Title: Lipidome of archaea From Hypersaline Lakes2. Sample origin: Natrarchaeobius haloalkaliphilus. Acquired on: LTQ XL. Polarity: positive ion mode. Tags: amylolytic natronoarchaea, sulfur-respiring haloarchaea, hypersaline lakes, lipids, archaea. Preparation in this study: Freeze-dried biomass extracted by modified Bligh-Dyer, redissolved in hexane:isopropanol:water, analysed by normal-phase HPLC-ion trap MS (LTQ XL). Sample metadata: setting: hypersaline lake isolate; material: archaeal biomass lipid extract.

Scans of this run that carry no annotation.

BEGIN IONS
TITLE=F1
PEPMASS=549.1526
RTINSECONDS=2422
436.8276 100
428.2793 41
437.4720 40
341.9590 31
363.9322 28
221.1230 26
527.1147 16
505.1794 16
177.2004 16
319.9197 16
357.3769 14
207.7946 14
133.1360 14
313.3147 13
END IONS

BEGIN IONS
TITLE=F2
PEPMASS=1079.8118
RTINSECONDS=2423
855.6021 100
357.3380 92
397.3653 90
313.3183 88
353.1973 82
1035.7603 79
529.3696 79
573.5161 69
991.5186 66
265.2984 60
617.4986 58
485.3580 57
859.5504 57
441.3405 55
END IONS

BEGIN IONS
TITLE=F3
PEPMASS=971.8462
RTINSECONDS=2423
953.6587 100
939.6946 46
954.7070 18
249.1012 17
951.8035 15
940.8677 9
937.7661 6
803.9020 3
231.0481 2
969.8224 2
603.3588 1
217.0298 1
END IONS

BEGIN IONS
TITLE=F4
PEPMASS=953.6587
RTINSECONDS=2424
249.1205 100
585.4704 57
529.3422 43
599.4360 31
603.3676 30
673.4514 19
231.1337 19
655.6258 16
586.4223 15
407.4747 12
217.0643 8
357.4122 8
530.4398 7
505.6771 5
END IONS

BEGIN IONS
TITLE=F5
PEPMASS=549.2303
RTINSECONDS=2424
436.8187 100
428.5166 56
363.9737 30
341.9602 28
251.8296 28
229.8139 23
221.2581 22
319.9127 20
505.0629 17
357.3216 16
177.1673 15
313.2839 15
133.0571 14
526.9934 12
END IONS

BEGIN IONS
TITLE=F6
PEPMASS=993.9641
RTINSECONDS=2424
991.8547 100
271.0038 53
713.5150 46
961.8894 44
825.8427 42
962.8577 26
745.9252 26
975.8963 25
881.8316 24
826.8575 22
643.4415 17
976.8508 17
714.5264 16
746.9017 15
END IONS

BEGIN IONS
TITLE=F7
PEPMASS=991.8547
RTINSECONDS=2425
823.8154 100
271.0120 89
825.9427 86
959.8217 78
743.8788 67
961.8958 65
745.8562 64
975.8779 48
879.7056 42
881.9080 35
960.9683 35
973.6775 31
527.4418 24
289.1472 24
END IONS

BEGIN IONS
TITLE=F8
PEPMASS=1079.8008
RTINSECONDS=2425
855.7875 100
357.3719 94
313.3594 63
265.2062 60
1035.7264 54
353.3595 50
441.4000 50
991.6202 49
529.5377 49
485.3563 48
661.4642 48
573.3863 45
309.3227 43
683.7100 34
END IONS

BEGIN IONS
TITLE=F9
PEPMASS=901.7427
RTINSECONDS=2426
883.6397 100
884.6385 43
869.7054 42
870.6879 21
249.1474 20
733.6450 3
231.0873 2
217.1189 1
603.6288 1
END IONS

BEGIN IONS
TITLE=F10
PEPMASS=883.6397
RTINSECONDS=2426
248.9847 100
529.4822 77
585.4337 66
603.4638 30
231.1452 21
586.4252 11
530.4687 9
217.0112 9
653.4160 8
338.6743 7
604.5612 7
319.3802 6
491.3790 5
571.6800 4
END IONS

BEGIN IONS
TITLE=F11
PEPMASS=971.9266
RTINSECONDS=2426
953.7878 100
939.8687 41
954.8111 23
249.0682 22
953.0947 18
951.8345 16
939.2081 11
940.7824 8
937.8109 7
803.6644 3
231.0986 3
969.7288 3
603.5198 2
217.0902 1
END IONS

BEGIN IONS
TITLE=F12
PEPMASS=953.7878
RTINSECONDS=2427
249.1780 100
585.3980 46
529.2673 36
603.3981 23
599.3918 21
337.3841 19
231.0967 18
655.4706 16
407.4785 11
586.4593 11
449.5047 8
604.5162 8
673.5826 7
217.0361 7
END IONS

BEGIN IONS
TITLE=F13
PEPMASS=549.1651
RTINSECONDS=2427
436.9548 100
428.4299 48
341.7438 22
363.7936 22
251.7821 18
221.1814 18
505.1152 15
273.8186 14
319.7285 14
357.2766 11
313.3683 10
385.9066 9
243.2520 8
527.5942 8
END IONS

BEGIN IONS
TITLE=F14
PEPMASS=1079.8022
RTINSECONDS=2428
357.3412 100
397.4212 79
573.4347 70
855.5686 66
441.2548 62
309.2775 57
313.2719 56
485.4012 54
265.2203 49
991.7296 48
992.5897 44
353.1832 44
749.5257 40
529.4660 39
END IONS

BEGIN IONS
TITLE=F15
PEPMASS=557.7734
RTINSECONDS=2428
549.0426 100
549.6859 55
437.1065 12
540.6200 2
273.8623 2
363.7155 2
408.1003 2
341.8998 2
505.2027 2
437.9315 1
428.2411 1
251.8296 1
527.2078 1
357.3538 1
END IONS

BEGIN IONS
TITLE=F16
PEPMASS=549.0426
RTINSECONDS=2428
437.0110 100
229.7878 23
221.1128 16
341.9445 16
133.0926 16
505.1483 15
363.7657 15
527.1234 14
177.2180 13
357.3212 11
319.8888 11
313.2800 10
385.7925 8
437.9593 8
END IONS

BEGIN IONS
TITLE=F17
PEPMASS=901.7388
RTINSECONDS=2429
883.6459 100
869.6983 45
884.7386 43
249.0196 22
870.7527 19
733.7214 3
231.0799 2
529.3994 1
217.0753 1
END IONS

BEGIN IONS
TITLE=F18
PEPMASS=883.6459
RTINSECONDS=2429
249.0488 100
529.2975 71
585.5176 48
603.3184 20
530.4139 18
231.0067 15
586.4418 10
357.3156 9
449.5096 8
653.4916 6
435.4158 5
338.4124 5
249.9905 5
217.0187 4
END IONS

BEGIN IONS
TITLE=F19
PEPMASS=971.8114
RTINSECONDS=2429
953.6819 100
939.8008 43
249.0812 20
954.8101 17
951.7098 13
940.8051 7
937.7068 6
969.7183 4
938.7769 3
231.0876 3
803.7855 3
603.4631 1
END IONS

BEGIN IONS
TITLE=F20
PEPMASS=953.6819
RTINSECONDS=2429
249.1467 100
585.4595 66
529.4442 40
599.4462 39
603.5236 35
655.5123 22
673.4464 15
231.0434 13
586.4598 10
604.5639 10
217.0684 8
250.2552 6
405.4621 5
449.5129 5
END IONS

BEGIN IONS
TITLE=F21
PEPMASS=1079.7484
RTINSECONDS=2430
1035.7944 100
357.3040 95
855.7097 78
265.0529 67
617.4897 58
313.3428 51
309.2953 51
485.3532 47
661.6659 45
353.2516 44
441.4099 42
991.5873 41
397.4024 40
1036.7334 36
END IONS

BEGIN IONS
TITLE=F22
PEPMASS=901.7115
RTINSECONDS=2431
883.6032 100
869.6479 45
884.6290 38
249.0875 22
870.6919 19
733.6133 3
230.9979 2
734.7270 1
529.4645 1
217.0522 1
END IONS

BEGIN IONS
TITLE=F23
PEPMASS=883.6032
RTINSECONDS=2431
249.1085 100
529.3331 84
585.4531 59
603.3823 23
530.4507 20
231.0685 18
449.3669 13
586.5346 9
357.3480 7
217.0648 6
491.5389 6
653.4494 4
435.4581 4
250.1105 4
END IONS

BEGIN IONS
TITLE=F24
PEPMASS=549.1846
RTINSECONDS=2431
437.0170 100
428.2428 40
363.8293 24
221.1995 22
341.7748 22
505.0504 19
527.1328 18
429.0324 15
357.3079 14
133.1569 12
313.3427 11
265.1953 11
319.7521 11
385.9853 9
END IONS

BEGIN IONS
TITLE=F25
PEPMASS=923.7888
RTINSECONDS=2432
271.0003 100
891.7839 97
755.7872 74
905.7967 52
675.7750 50
811.8229 45
892.7935 42
756.7909 34
906.8333 28
676.7464 23
457.4963 22
812.8312 17
289.1491 16
625.4921 10
END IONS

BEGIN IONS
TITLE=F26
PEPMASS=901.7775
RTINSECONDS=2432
883.6706 100
869.7107 42
884.6656 39
249.0463 20
870.7046 19
231.1100 3
733.6100 3
734.7178 1
END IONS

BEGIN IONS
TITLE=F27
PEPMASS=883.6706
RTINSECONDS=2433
249.0871 100
529.2761 74
585.4171 50
603.3964 18
530.3403 17
231.0284 11
586.4411 10
357.4288 6
571.4859 6
653.3070 5
604.3109 4
356.6883 4
851.6177 4
450.4445 3
END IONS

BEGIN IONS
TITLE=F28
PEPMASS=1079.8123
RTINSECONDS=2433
855.5750 100
357.3267 83
991.6717 80
441.3848 73
309.1915 71
529.3392 66
947.9917 58
815.5591 57
353.3215 57
1035.8560 49
573.4548 47
313.1614 47
485.3013 42
265.1099 41
END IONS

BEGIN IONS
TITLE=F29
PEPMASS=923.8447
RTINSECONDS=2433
271.0619 100
755.7223 76
891.7134 73
675.8273 45
811.7948 44
905.7582 41
892.7869 41
756.7445 37
906.7925 23
676.8085 20
457.4366 19
812.9127 19
289.1526 13
893.8310 7
END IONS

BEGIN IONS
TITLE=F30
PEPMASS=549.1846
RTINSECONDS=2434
436.9821 100
428.3401 28
221.1358 20
341.7843 19
319.9161 17
357.2305 16
229.7919 16
505.0912 16
527.1133 13
363.7453 13
133.0957 11
207.8774 9
429.0471 9
265.2333 9
END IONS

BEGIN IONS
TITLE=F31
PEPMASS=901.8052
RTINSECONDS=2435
883.6235 100
884.6943 44
869.6177 43
249.0583 21
870.6921 17
733.7703 3
231.1056 2
529.3220 2
734.7763 1
END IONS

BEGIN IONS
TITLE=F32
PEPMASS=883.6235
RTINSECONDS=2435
249.0764 100
529.3029 92
585.3928 73
230.9857 20
603.4277 18
586.4791 14
449.4398 13
530.2372 11
357.2935 10
571.4244 9
435.4050 8
216.9993 5
492.6724 3
653.8497 3
END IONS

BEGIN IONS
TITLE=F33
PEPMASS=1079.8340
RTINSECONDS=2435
529.3959 100
265.1418 93
617.3775 74
313.3393 72
485.3702 71
855.6070 69
991.7801 69
357.2774 68
397.3231 68
661.3490 58
353.4084 56
1035.7800 53
1036.8115 50
815.6979 50
END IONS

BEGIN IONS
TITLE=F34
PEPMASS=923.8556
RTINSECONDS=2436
270.9712 100
891.7598 91
755.8658 87
811.8633 49
905.7151 47
675.7737 47
892.8100 42
756.8356 30
906.7822 28
676.8076 24
457.4503 24
812.8850 21
289.1992 14
757.8901 11
END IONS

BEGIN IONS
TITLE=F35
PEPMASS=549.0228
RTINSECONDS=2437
436.8346 100
428.4739 51
527.0961 23
251.7216 21
363.9130 21
341.8186 21
221.2433 18
319.7347 17
357.2809 16
273.8464 14
243.3001 13
313.3261 12
177.1397 12
207.8022 11
END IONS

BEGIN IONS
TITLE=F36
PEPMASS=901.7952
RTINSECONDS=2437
883.6199 100
869.6600 47
884.6212 45
249.1304 22
870.6558 19
733.7456 4
231.0198 3
734.7858 1
END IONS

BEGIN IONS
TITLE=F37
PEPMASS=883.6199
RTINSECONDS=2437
248.9713 100
529.3649 78
585.4056 65
337.3831 32
603.4871 24
231.1330 18
530.3697 16
586.4758 11
319.3679 10
217.0927 7
357.3320 7
449.5130 6
339.3634 6
491.3593 5
END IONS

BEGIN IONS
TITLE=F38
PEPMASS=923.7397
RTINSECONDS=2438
923.7422 100
270.9848 62
891.7275 50
755.8063 47
675.7877 30
905.7866 26
892.7619 26
811.8284 21
756.7537 19
906.8228 13
676.7421 12
812.7304 12
457.4551 11
289.0708 8
END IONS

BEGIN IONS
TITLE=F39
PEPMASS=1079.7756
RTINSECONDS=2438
991.6202 100
357.3553 84
397.4174 75
855.4918 61
661.5126 57
265.1530 56
573.5029 54
709.1879 54
529.4320 53
353.3708 49
485.3392 45
441.3803 42
973.5572 42
705.1324 41
END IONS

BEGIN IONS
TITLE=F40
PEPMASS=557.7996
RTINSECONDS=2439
549.0015 100
549.6491 48
437.1248 14
550.6329 3
385.8357 2
295.8701 2
505.1264 2
407.8385 2
438.1735 2
539.1548 2
541.1900 2
341.9811 2
540.2734 2
363.6907 2
END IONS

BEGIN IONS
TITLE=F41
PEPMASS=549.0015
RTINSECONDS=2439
436.8766 100
428.4439 60
363.8116 26
341.8120 26
221.2346 22
505.1684 20
313.3533 17
273.7840 17
133.1106 15
265.2120 15
319.7328 14
385.7659 14
177.1439 13
295.8497 13
END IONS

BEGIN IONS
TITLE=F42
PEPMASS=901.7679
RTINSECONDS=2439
883.7194 100
869.6907 41
884.6721 39
249.0635 21
870.7719 18
733.5961 3
231.1684 2
734.6678 1
END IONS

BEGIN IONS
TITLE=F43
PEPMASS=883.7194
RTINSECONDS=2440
249.0719 100
529.3118 90
585.3818 61
337.3655 29
603.5085 22
231.0782 19
586.4792 16
357.2908 10
530.3680 9
216.9868 8
435.5065 6
338.3107 5
449.5123 5
653.7117 5
END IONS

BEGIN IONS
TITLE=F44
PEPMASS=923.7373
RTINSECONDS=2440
271.0454 100
755.8706 90
891.7717 87
811.8741 50
675.7573 48
905.8140 46
892.7758 45
756.7401 37
676.8657 23
906.8084 23
812.8330 21
457.5131 18
289.1012 15
757.8857 9
END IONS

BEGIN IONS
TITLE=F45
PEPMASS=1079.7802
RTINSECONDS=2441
855.4850 100
309.2231 94
265.2491 78
357.1183 72
991.7102 71
1035.7227 69
885.6978 46
661.4830 44
665.4655 44
529.3179 41
353.4135 37
705.5370 37
617.3902 36
1036.6919 34
END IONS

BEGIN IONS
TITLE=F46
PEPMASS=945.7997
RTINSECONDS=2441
293.0373 100
927.7061 28
777.6570 24
928.7864 16
778.7122 12
913.7156 9
260.9864 8
914.6656 5
811.7318 5
199.1143 5
294.0776 4
479.3323 3
929.8298 3
779.7924 2
END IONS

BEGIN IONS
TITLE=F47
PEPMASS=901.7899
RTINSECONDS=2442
883.7156 100
869.7316 42
884.6756 37
249.0417 20
870.7800 19
231.1570 3
733.6824 3
734.6829 1
529.6042 1
END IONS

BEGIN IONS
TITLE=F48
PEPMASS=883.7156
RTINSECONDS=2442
249.1575 100
529.3089 75
585.4537 59
337.3558 36
603.4299 19
231.0072 15
530.3262 13
586.5365 11
449.4880 10
357.3121 7
338.4079 7
217.0664 5
571.5021 4
250.1059 4
END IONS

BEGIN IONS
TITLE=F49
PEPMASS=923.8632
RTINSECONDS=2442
271.0534 100
891.7733 82
755.6959 70
675.7905 46
892.7697 46
905.8062 43
811.7787 41
756.7220 37
457.3951 21
906.8220 21
676.8792 21
812.7560 16
289.0177 15
625.5383 8
END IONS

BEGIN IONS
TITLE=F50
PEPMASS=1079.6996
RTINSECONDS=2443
855.5693 100
357.3255 97
353.3615 84
265.1989 65
991.8457 57
397.1297 44
1035.7898 43
309.3205 42
485.2933 40
313.3285 38
749.6412 34
709.6045 34
529.3916 30
441.3314 29
END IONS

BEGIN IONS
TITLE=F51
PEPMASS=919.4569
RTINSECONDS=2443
901.7582 100
903.5327 73
898.7766 71
884.7202 41
899.8177 35
901.0400 33
883.1714 21
249.1385 19
870.2530 15
851.8997 15
781.8702 14
908.4895 14
357.1539 13
872.6559 11
END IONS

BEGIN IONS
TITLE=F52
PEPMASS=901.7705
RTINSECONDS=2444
883.6149 100
869.7004 45
884.6495 43
249.1545 20
870.7243 20
733.7213 3
231.0093 2
734.7507 1
789.6141 1
217.0987 1
END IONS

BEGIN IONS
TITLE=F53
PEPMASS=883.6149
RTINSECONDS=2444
249.0845 100
529.3684 79
585.4334 71
337.4042 42
231.0882 16
530.4705 16
603.4440 16
586.5405 12
357.4087 8
653.7148 6
449.3961 6
250.0390 6
435.4152 5
217.0711 5
END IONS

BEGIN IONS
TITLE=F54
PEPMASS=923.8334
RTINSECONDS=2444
271.0423 100
891.6799 85
755.8268 80
905.7206 48
892.7896 45
675.7532 43
811.8221 38
756.7382 35
906.7517 26
676.7894 21
457.4644 20
812.7830 19
289.0688 15
893.8886 11
END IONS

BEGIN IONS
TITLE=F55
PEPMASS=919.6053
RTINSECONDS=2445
903.8091 100
901.6677 79
898.7448 75
899.8401 42
884.7314 37
309.3130 21
883.7380 21
882.5283 19
818.6068 19
900.7827 19
781.7896 18
782.7673 18
885.7148 16
916.7925 15
END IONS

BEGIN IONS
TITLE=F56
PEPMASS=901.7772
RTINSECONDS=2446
883.5839 100
884.6733 45
869.6826 45
249.0076 22
870.7114 20
733.6570 2
231.0611 2
734.7429 1
529.3445 1
END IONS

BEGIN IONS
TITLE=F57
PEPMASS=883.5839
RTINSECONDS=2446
249.0289 100
529.4598 78
585.4328 48
603.4363 25
231.0997 15
530.3667 10
586.4323 10
217.1016 7
449.4957 7
571.3797 5
653.5792 5
604.5618 4
339.4198 3
435.3826 3
END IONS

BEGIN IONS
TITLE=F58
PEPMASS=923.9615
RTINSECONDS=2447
271.0161 100
891.8224 74
755.7709 73
892.7915 49
905.8235 46
675.8179 43
811.7424 39
756.7231 38
676.7842 26
812.7922 24
906.8315 23
457.3865 21
289.1491 14
757.7047 9
END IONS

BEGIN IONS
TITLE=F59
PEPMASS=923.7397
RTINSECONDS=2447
923.7375 100
891.7635 47
755.8238 44
270.9423 39
811.8792 27
675.7662 27
905.8242 25
892.8460 10
457.4668 9
756.8913 8
812.8339 6
676.8362 6
289.0689 5
625.3246 5
END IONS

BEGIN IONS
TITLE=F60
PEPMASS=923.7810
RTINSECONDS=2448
755.8223 100
891.7924 90
271.0175 66
675.8237 52
811.8357 52
905.9050 50
457.4535 18
289.1611 10
625.4803 6
737.7393 4
643.3979 4
829.9379 3
257.0352 2
END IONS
